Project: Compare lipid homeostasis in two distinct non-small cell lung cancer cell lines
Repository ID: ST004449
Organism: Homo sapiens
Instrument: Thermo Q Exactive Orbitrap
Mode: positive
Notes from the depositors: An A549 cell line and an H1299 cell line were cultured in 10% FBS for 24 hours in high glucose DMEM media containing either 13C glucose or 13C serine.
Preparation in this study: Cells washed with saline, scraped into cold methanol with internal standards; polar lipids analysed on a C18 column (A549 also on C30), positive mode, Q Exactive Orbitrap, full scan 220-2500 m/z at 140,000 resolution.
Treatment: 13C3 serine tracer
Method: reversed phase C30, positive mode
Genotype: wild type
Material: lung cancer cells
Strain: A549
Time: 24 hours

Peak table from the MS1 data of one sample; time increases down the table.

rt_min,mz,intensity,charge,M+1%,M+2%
23.63,817.7221,1.9e5,-,-,-
23.66,286.2308,2.1e5,-,-,-
23.69,1012.8619,4.4e5,1,44,38
23.69,1831.6428,3.9e5,-,-,-
23.69,985.8394,2.4e5,-,-,-
23.69,694.7186,2.4e5,-,-,-
23.69,539.3114,1.7e5,-,-,-
23.69,815.7791,1.7e5,-,-,-
23.70,1002.8538,5.4e5,1,39,63
23.70,726.6855,2.9e5,-,-,-
23.70,427.2090,2.1e5,-,-,-
23.71,949.7616,8.6e5,1,66,37
23.71,782.6207,2.7e5,-,-,-
23.73,786.7443,3.4e5,-,-,-
23.73,402.3568,2.6e5,-,-,-
23.73,763.7036,2.6e5,-,-,-
23.73,606.4681,2.5e5,-,-,-
23.73,987.8471,2.0e5,-,-,-
23.74,1022.8492,8.6e5,1,60,-
23.74,888.8020,5.3e5,1,71,-
23.74,1532.3883,2.9e5,-,-,-
23.74,684.5405,2.4e5,-,-,-
23.74,272.2233,2.2e5,-,-,-
23.74,788.7229,2.1e5,-,-,-
23.74,1068.7896,2.0e5,-,-,-
23.74,992.8626,2.0e5,-,-,-
23.74,609.5932,1.8e5,-,-,-
23.74,309.2269,1.8e5,-,-,-
23.76,891.8207,5.5e5,1,38,-
23.76,817.7209,3.4e5,-,-,-
23.76,1057.9682,2.9e5,-,-,-
23.76,1044.9552,2.8e5,-,-,-
23.76,724.7284,2.4e5,-,-,-
23.79,1118.8838,2.8e5,1,77,-
23.79,964.8333,2.6e5,-,-,-
23.79,1070.7883,1.9e5,-,-,-
23.79,1098.8809,1.9e5,-,-,-
23.80,739.5994,4.8e5,-,-,-
23.80,1120.8918,3.7e5,-,-,-
23.80,461.2895,2.2e5,-,-,-
